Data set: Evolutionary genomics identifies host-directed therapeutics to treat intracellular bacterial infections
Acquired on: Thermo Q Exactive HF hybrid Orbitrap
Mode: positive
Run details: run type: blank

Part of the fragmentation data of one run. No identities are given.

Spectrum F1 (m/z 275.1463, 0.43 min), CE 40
217.1041 3
275.1469 100

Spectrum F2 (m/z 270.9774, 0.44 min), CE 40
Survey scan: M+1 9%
60.7518 4
66.8037 4
74.4682 3
135.0032 100
135.4879 4
226.9769 4

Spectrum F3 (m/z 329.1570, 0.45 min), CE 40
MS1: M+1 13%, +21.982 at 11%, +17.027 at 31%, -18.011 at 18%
74.0027 6
89.0603 9
98.9849 100
123.0424 17
125.0222 8
133.1045 5
137.0580 11
174.9913 10
181.0846 6
182.9631 5
183.0635 10
197.0793 18
255.1222 12
301.7785 8
301.8097 7
321.3319 6
329.1569 60

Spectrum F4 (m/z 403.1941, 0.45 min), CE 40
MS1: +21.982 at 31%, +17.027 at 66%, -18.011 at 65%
75.9707 35
88.1129 71
92.0049 36
120.8754 34
123.0423 77
123.0789 33
197.0809 51
263.8167 35
301.7996 54
403.1894 100

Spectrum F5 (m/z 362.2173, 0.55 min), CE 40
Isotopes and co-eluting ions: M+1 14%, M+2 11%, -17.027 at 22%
71.0503 64
82.9925 50
93.0712 54
95.0865 81
97.0657 59
99.0451 75
107.0863 68
109.1026 59
113.0608 67
115.8534 59
136.1036 53
301.7743 100
362.2148 51

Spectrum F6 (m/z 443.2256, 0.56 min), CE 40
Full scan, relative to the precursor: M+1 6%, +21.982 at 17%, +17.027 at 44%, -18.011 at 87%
59.0615 21
80.0384 18
97.0657 17
121.8838 16
123.0423 76
127.0567 24
129.0069 16
137.0571 25
139.9688 14
177.0891 32
183.0637 15
197.0781 34
235.1317 22
237.1108 25
255.1210 31
279.8784 15
283.0110 15
301.8010 21
443.2216 100

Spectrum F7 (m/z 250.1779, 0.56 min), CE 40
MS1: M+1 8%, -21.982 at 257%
55.9385 2
250.1781 100

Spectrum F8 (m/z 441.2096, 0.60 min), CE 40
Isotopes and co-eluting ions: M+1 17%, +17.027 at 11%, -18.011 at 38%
59.0616 47
112.0369 40
123.0421 100
177.0905 48
181.0820 47
289.2390 51
301.7920 82
441.2043 99

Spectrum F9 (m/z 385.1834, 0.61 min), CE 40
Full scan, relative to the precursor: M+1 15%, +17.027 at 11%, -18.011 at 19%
123.0420 54
135.8718 44
137.0577 64
158.9945 39
209.1618 46
255.1215 79
301.7817 100
338.4039 41
385.1786 58

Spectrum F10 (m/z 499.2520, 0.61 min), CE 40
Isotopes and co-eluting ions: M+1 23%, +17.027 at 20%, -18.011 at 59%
59.0614 55
63.8909 33
65.0719 32
123.0426 100
137.8665 44
211.0953 37
301.7802 73
499.2538 47

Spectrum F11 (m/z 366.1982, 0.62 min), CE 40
61.9561 7
88.1129 100
219.0565 11
253.9921 7
279.0940 39
301.7821 11

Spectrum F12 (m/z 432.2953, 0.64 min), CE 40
55.0643 39
67.0550 38
88.1127 65
89.0607 83
97.0656 92
99.0451 79
113.0606 56
123.0811 64
133.0862 86
301.7730 100
305.3310 42

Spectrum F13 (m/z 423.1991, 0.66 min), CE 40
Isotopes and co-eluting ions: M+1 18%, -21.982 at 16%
88.0709 3
121.8468 3
166.7916 3
240.2325 20
301.7831 8
301.8204 3
312.0167 3
351.8641 3
423.1986 100

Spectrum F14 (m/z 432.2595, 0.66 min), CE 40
88.1126 46
89.0606 92
95.0864 46
97.0655 73
99.0447 78
123.0813 100
127.0573 35
177.1135 44
263.8446 38
301.7768 91
301.8122 52
415.2548 37

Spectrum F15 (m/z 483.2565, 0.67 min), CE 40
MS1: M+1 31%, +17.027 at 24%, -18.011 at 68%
89.0605 44
133.0850 37
301.8018 100
365.0014 44
379.9485 37
483.2555 64

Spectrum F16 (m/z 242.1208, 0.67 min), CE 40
93.0582 7
106.0656 64
196.0793 8
242.1209 100

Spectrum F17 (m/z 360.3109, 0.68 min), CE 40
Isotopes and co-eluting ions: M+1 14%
84.1718 84
87.3900 92
101.4824 73
127.9184 82
151.2359 95
301.8083 100

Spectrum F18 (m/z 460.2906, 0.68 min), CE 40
59.0612 27
88.1130 84
119.0860 100
123.0808 37
231.2703 31
301.7846 37

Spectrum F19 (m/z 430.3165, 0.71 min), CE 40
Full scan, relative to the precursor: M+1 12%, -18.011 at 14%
52.9320 36
60.0818 47
88.1127 100
102.1283 62
117.8711 41
137.0969 42
153.0120 43
301.7998 60

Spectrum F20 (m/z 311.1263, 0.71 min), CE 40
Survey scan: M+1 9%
55.0553 20
57.0709 23
142.9396 66
198.1807 22
209.1186 31
301.7813 33
311.1270 100

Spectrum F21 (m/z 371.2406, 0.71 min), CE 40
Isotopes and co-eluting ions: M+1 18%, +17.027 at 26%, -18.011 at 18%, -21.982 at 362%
73.0297 10
89.0607 7
122.0743 6
123.0818 8
301.7816 15
329.1950 9
371.2402 100

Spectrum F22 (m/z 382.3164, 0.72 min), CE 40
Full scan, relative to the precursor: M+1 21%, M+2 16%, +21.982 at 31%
67.0512 37
82.0479 34
104.8828 35
163.0179 38
171.1388 100
198.0175 42
312.0949 47
365.7922 39

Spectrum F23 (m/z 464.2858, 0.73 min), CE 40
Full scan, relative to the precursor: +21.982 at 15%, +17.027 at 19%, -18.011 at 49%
217.2577 33
218.8237 34
247.0963 34
301.7789 100

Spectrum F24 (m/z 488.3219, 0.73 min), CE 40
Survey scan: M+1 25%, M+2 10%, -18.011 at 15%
74.0975 34
88.1132 67
101.9301 22
102.1287 100
106.0073 23
153.0687 19
301.1576 20
301.7821 26

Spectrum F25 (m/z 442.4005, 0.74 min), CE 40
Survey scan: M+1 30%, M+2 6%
60.0818 9
102.1284 100
109.1015 3
301.8116 3

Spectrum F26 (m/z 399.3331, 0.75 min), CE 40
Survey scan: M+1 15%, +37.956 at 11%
59.0613 100
279.9948 3
301.8043 3
341.2812 3
363.2584 3

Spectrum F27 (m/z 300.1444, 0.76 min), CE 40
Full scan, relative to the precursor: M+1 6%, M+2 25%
71.0620 2
93.0579 8
106.0658 47
282.1337 5
300.1449 100

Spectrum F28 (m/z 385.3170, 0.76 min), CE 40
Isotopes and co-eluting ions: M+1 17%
83.0866 11
100.1125 21
112.8978 11
198.1853 80
216.1963 83
222.2509 15
222.2755 11
286.1400 16
290.3217 12
301.7800 21
323.2704 20
341.2807 100

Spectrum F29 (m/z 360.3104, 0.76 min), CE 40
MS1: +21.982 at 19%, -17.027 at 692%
115.5900 80
180.7544 64
264.1223 64
301.7737 88
301.8048 100

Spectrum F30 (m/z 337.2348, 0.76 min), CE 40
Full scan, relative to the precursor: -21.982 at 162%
95.0866 9
181.9900 8
301.8064 12
337.2347 100

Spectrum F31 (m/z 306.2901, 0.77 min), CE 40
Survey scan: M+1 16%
55.0551 3
60.0566 4
83.0864 3
100.1126 3
107.9672 4
125.1077 11
130.0573 3
224.2118 5
301.8017 5
306.2903 100

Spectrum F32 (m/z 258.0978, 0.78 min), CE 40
93.0585 16
103.9014 5
106.0657 59
135.1317 5
160.9383 5
186.0588 6
258.0965 100

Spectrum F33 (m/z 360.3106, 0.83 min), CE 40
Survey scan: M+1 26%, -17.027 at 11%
62.7678 53
86.2145 58
88.6865 48
125.9608 62
178.0893 52
180.5872 52
301.7984 100

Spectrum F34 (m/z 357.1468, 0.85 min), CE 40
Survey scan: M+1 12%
56.2984 7
79.5486 8
90.9774 12
95.2051 9
177.6288 9
189.5183 9
225.8607 10
357.1488 100

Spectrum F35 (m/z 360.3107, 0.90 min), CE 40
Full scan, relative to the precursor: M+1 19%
55.9900 51
58.0198 58
84.9169 51
117.0121 53
150.1437 58
301.7705 60
301.8027 100

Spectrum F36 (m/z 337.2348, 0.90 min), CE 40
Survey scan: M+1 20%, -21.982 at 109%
66.0694 8
71.0036 9
91.8721 7
99.9871 6
142.1269 7
187.8706 7
301.7924 16
337.2350 100

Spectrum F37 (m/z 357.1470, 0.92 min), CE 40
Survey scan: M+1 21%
90.9770 11
134.0793 10
301.7860 20
330.7587 10
357.1469 100

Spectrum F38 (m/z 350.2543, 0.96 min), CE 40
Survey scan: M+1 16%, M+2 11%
54.0536 12
74.9773 16
92.8999 13
105.0740 100
107.0524 14
115.0942 19
133.1046 77
151.0974 18
171.1199 89
218.1569 20
244.2166 14
301.7964 19
333.2803 23
350.2551 45

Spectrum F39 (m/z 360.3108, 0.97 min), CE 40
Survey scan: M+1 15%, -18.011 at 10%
58.0469 41
175.9042 45
301.7809 100
301.8137 48

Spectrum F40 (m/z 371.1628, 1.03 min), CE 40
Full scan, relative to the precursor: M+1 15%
67.0518 10
144.0087 11
192.1055 11
301.7859 16
371.1636 100

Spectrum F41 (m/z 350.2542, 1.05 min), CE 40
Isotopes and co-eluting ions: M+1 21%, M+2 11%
56.0505 19
89.8865 13
105.0739 69
109.0324 15
115.0945 18
131.8383 15
133.1050 60
135.8258 14
146.0369 15
171.1208 100
173.2007 15
301.8082 17
333.2786 16
350.2574 30

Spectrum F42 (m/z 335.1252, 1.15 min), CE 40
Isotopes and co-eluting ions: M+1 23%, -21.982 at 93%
57.9196 8
86.9412 8
234.0150 8
275.8379 9
301.7953 18
335.1250 100

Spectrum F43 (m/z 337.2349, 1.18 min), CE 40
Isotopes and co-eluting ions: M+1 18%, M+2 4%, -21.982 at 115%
85.9742 8
89.9808 7
125.0086 8
133.1162 7
144.9785 8
337.2349 100

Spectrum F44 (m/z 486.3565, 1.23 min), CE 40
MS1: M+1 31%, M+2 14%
88.1129 100
265.8241 3
396.7150 4
412.7603 3

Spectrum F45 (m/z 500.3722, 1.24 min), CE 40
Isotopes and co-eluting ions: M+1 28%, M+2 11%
60.0818 8
102.1285 100
106.9170 3
130.8747 3
301.3206 4
301.7755 5
301.8098 4
336.4069 4
371.7139 4

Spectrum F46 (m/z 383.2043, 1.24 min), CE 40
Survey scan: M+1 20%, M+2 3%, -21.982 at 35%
53.3469 5
54.8750 5
55.3682 6
58.6841 5
73.5432 7
77.6378 6
82.8643 5
106.1146 5
138.4115 6
153.2665 6
281.7335 7
383.2049 100

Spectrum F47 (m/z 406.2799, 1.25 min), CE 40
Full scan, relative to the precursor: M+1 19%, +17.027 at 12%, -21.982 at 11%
117.9814 50
129.0187 65
185.0821 60
258.8555 57
270.2045 46
301.7745 62
301.8076 100

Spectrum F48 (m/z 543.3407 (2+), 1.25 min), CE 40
89.0607 21
89.4910 10
105.0704 100
133.0869 10
150.0565 10
301.7848 21
837.7839 10

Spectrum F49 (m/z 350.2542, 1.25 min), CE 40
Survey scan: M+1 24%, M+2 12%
51.9668 13
56.0505 14
64.9785 10
105.0739 65
115.0945 15
133.1048 60
143.0889 23
171.1201 100
204.2101 13
218.1582 16
301.8035 16
350.2535 48

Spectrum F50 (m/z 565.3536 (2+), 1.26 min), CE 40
86.2222 16
91.4749 14
105.0502 16
105.0705 100
179.5324 13
221.0397 15
255.8145 17
301.7915 28
384.0197 15
958.3038 15

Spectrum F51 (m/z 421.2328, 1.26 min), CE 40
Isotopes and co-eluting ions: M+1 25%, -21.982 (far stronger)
71.0243 9
90.9487 9
97.8580 9
146.9829 10
229.0206 10
289.2544 10
301.7956 17
318.3575 10
321.1453 12
379.3873 11
421.2326 100
